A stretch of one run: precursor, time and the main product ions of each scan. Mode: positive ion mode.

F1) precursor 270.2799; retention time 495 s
strong (>30%): 270.279
medium (5-30%): 124.895 130.939 156.990 199.958 204.900 225.106 229.012 229.098 249.831 254.835 268.738

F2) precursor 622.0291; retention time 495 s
strong (>30%): 622.030
medium (5-30%): 162.001 182.977 226.976 227.923 235.153 264.277 265.269 285.951 289.944 307.960 326.021 331.920 331.953 446.721 460.698 476.001 477.987 479.729 519.320 521.498 539.997 553.544 554.611 556.618 558.029 558.648 578.664 598.667 602.620 602.743 604.144 611.714 619.307 619.364 619.428

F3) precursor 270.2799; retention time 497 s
strong (>30%): 270.280
medium (5-30%): 111.121 138.096 142.059 223.876 262.924

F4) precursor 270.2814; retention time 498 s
strong (>30%): 270.281
medium (5-30%): 97.098 213.871 222.911 228.236 241.006 244.907

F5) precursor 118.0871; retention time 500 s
strong (>30%): 118.088
medium (5-30%): 94.946
weak (<5%): 76.935 115.968

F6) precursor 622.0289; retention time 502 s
strong (>30%): 622.031
medium (5-30%): 85.100 162.906 181.071 211.029 249.103 268.923 287.947 313.223 327.962 357.188 363.008 385.953 388.734 393.974 400.768 406.761 457.735 475.995 478.312 478.557 482.677 489.684 509.564 512.968 559.961 573.391 573.661 573.941 574.633 597.634 602.894 603.986 619.376 620.372
weak (<5%): 225.941

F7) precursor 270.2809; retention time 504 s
strong (>30%): 135.974 143.980 205.943 225.142 245.984 252.274 254.219 268.270

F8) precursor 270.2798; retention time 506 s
strong (>30%): 270.283
medium (5-30%): 143.002 148.964 153.998 177.881 204.890 227.264
weak (<5%): 219.945

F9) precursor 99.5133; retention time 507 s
strong (>30%): 97.011 99.513
medium (5-30%): 88.004 88.506 97.514

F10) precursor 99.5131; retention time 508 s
strong (>30%): 97.010
medium (5-30%): 83.998 87.003 89.002 97.065 98.006

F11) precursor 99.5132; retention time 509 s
strong (>30%): 88.007 97.011
medium (5-30%): 79.995 96.988

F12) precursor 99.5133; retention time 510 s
strong (>30%): 88.005 88.024 97.010 97.100

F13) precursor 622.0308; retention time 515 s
strong (>30%): 622.031
medium (5-30%): 212.926 229.031 254.927 287.956 297.017 313.278 329.956 333.409 333.935 336.949 373.017 417.269 427.769 433.734 444.225 452.263 455.895 460.994 475.992 485.315 498.688 500.790 501.887 538.648 539.998 554.450 559.667 570.875 595.669 596.789 602.967 618.306 619.356 619.400 620.377

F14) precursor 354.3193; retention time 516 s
strong (>30%): 313.291 331.304 354.315
medium (5-30%): 75.030 79.021 83.022 85.047 95.014 111.063 117.074 127.095 128.955 131.087 133.980 184.078 205.034 264.277 277.801 282.261 296.287 312.319 330.825 331.265 332.301 332.847 333.313 333.822 334.297 336.309 349.310 349.840 351.833 351.969
weak (<5%): 85.097 181.130 251.273

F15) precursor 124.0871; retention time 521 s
strong (>30%): 124.088
medium (5-30%): 116.973

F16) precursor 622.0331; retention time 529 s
strong (>30%): 622.030
medium (5-30%): 104.091 115.064 126.059 211.093 232.919 246.919 248.921 271.808 286.805 294.002 299.671 314.010 366.818 377.713 377.964 382.687 404.794 415.975 431.099 434.272 540.006 551.881 553.877 560.634 573.369 586.208 592.038 597.003 598.984 599.668 619.067 619.296 619.377 620.092 620.432

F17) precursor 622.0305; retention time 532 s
strong (>30%): 622.028
medium (5-30%): 115.965 147.090 175.895 241.024 299.070 329.945 331.967 336.944 349.971 352.792 373.914 411.272 411.945 411.990 413.983 421.737 423.771 539.942 539.998 552.550 558.022 567.032 574.851 590.966 600.866 619.373 620.202 620.382
weak (<5%): 123.968 175.020 199.932 268.920 393.970 403.742 620.332

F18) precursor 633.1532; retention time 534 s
strong (>30%): 633.151
medium (5-30%): 87.046 143.081 154.948 158.992 169.052 184.081 200.993 209.029 223.067 224.067 225.044 225.076 226.014 227.037 227.073 283.065 301.058 350.717 371.098 371.258 372.074 373.098 400.283 446.119 466.705 495.111 505.388 524.917 525.521 547.053 593.114 606.638 631.457
weak (<5%): 157.087 167.048

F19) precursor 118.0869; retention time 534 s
strong (>30%): 117.960 118.087
medium (5-30%): 116.970
weak (<5%): 117.072 118.128

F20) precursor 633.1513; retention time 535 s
strong (>30%): 633.153
medium (5-30%): 87.045 115.080 175.133 200.127 210.993 223.059 228.038 243.072 261.894 277.224 290.225 331.866 356.049 357.059 372.104 373.109 560.010 585.425 586.737 616.108 630.851 631.433
weak (<5%): 80.947 141.014 257.814 301.063 326.251 343.214 361.030 374.122 462.725 558.867 582.600 624.535 626.117

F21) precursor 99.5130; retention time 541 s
strong (>30%): 97.011 99.513
medium (5-30%): 88.012 98.004

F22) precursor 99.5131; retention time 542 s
strong (>30%): 97.010 98.011
medium (5-30%): 78.999 88.005

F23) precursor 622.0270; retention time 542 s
strong (>30%): 619.366 622.029
medium (5-30%): 108.085 115.076 163.907 175.133 178.205 186.970 228.905 245.936 248.947 263.943 266.931 269.932 272.938 284.155 285.950 287.928 289.940 330.013 331.951 350.944 393.321 393.966 412.753 417.708 476.000 478.985 501.286 527.365 551.394 555.674 591.344 599.456 619.177 620.444

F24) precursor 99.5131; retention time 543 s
strong (>30%): 97.014 98.007
medium (5-30%): 74.935 88.005 88.025 89.001 92.988

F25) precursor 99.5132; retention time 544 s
strong (>30%): 97.010
medium (5-30%): 74.937 88.000

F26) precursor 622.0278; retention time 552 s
strong (>30%): 622.029
medium (5-30%): 87.042 115.961 124.998 157.125 159.147 185.950 195.074 230.916 243.945 264.900 279.889 284.019 288.943 290.933 306.991 310.932 319.176 339.062 358.998 407.293 413.971 421.991 452.376 457.983 478.301 504.274 505.291 524.270 533.634 539.998 584.402 598.697 598.787 619.367 620.376

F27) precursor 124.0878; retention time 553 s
strong (>30%): 124.089
medium (5-30%): 102.956 107.061
weak (<5%): 74.936 116.977

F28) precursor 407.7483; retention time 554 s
strong (>30%): 109.099 184.077 337.167 338.170 339.161
medium (5-30%): 81.074 86.093 113.054 125.003 135.966 156.024 167.005 167.043 168.998 169.977 173.024 187.004 189.005 193.016 199.021 207.034 209.053 213.038 217.012 223.098 241.112 258.005 264.257 281.104 320.756 334.170 335.146 352.181 374.182 392.221 398.325

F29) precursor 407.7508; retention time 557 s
strong (>30%): 184.073 337.171
medium (5-30%): 86.097 140.983 149.012 160.981 163.018 167.007 170.975 173.007 181.033 187.045 189.002 191.003 202.014 203.019 212.928 215.040 223.024 226.037 240.037 247.106 253.084 275.015 279.127 328.198 333.142 339.163 341.158 346.720 359.172 378.790 397.341 405.231 406.211 407.756

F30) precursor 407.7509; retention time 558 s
strong (>30%): 163.015 184.073 337.167
medium (5-30%): 83.087 86.095 125.005 140.990 144.996 149.008 155.000 157.017 161.970 165.019 167.036 179.008 180.988 181.984 188.998 193.052 199.000 203.018 205.013 211.061 218.937 219.004 219.064 225.047 241.069 253.075 260.233 338.169 339.156 358.205 359.013 379.717 397.344

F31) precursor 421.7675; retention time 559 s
strong (>30%): 168.985 184.076 334.163 337.171 377.229
medium (5-30%): 86.098 87.047 99.116 144.992 155.987 165.008 167.038 173.014 177.005 184.053 184.885 186.997 199.031 204.994 212.043 219.032 220.070 223.027 237.071 239.053 240.150 251.851 334.100 338.177 339.143 339.880 344.118 352.180 359.196 378.177 408.784

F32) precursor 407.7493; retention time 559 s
strong (>30%): 337.170 339.162
medium (5-30%): 81.070 124.998 153.028 155.985 157.015 165.022 167.035 184.006 184.076 185.049 189.004 198.997 199.033 203.015 205.012 208.970 215.003 216.937 225.130 226.053 229.035 259.240 269.008 278.107 281.088 284.008 292.011 308.062 334.164 338.157 340.161 353.191 380.160 398.336

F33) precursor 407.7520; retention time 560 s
strong (>30%): 121.107 125.003 140.983 144.005 163.018 177.022 182.987 184.073 192.999 207.015 241.062 317.166 328.268 334.167 337.170 338.176 339.164 341.158 387.844 407.747
medium (5-30%): 140.061 169.037 175.115 183.049 199.001 239.055 321.134 333.107 334.271 335.161 336.906 337.140 338.738 351.162 366.699 393.198

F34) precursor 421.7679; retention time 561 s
strong (>30%): 337.169
medium (5-30%): 85.098 124.999 136.006 137.133 140.985 145.021 161.014 175.994 179.031 181.001 183.026 184.074 186.902 194.167 201.044 203.032 214.955 215.182 216.983 243.919 246.940 251.063 252.879 263.003 280.999 283.275 302.204 306.105 334.169 338.156 339.157 395.241 401.284 402.738 409.778

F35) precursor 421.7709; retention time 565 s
strong (>30%): 125.003 184.074 189.011 337.167 338.172
medium (5-30%): 81.067 102.061 131.000 133.929 140.988 141.990 145.087 146.917 157.021 168.037 171.117 174.990 176.994 185.031 187.029 225.997 229.048 233.908 240.098 241.045 241.979 242.010 288.929 314.133 334.180 339.168 339.199 340.165 361.216 379.844 396.987

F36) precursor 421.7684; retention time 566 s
strong (>30%): 157.012 185.005 337.168 338.164 339.164 413.296 421.771
medium (5-30%): 119.083 121.106 126.069 158.011 163.015 166.999 171.032 174.988 176.991 177.111 184.067 187.000 189.010 199.030 200.998 202.007 203.023 213.043 223.113 240.049 241.051 263.984 271.185 281.909 291.156 319.194 334.175 352.175 406.246

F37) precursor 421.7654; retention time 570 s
strong (>30%): 337.167
medium (5-30%): 85.100 86.099 109.104 129.992 142.999 163.024 167.034 170.021 181.030 184.077 185.113 186.983 189.001 196.039 198.971 205.051 205.121 225.003 229.034 235.873 271.082 334.117 334.171 335.168 336.150 338.172 339.169 340.171 343.320 352.181 372.713 377.203 396.244 419.361 421.770

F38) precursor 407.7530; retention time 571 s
strong (>30%): 184.074 337.172 340.159 407.749
medium (5-30%): 92.063 95.079 132.997 155.002 157.016 167.007 167.037 174.993 181.048 184.981 185.013 187.045 190.014 200.086 201.003 214.967 224.989 231.937 251.060 259.080 262.248 286.037 291.171 303.025 316.720 337.129 337.205 341.312 350.229 358.681 364.188 378.203

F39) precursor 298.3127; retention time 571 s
strong (>30%): 298.314
medium (5-30%): 119.957 185.142 203.890 212.880 216.126 233.903 250.799 251.908 255.916 256.117 256.242 256.268 256.922 257.243 258.860 258.906 296.292

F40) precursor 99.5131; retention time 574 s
strong (>30%): 79.003 89.004 97.011
medium (5-30%): 90.004

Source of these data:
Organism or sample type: Mus musculus
MS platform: Bruker impact HD (Q-TOF)
Study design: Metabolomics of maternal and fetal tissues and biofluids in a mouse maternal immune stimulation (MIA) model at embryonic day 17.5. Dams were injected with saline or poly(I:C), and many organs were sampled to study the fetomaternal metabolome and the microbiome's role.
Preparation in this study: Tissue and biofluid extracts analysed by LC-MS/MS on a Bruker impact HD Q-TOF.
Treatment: poly(I:C) (maternal immune stimulation)
Time: embryonic day 17.5
Material: serum
Study: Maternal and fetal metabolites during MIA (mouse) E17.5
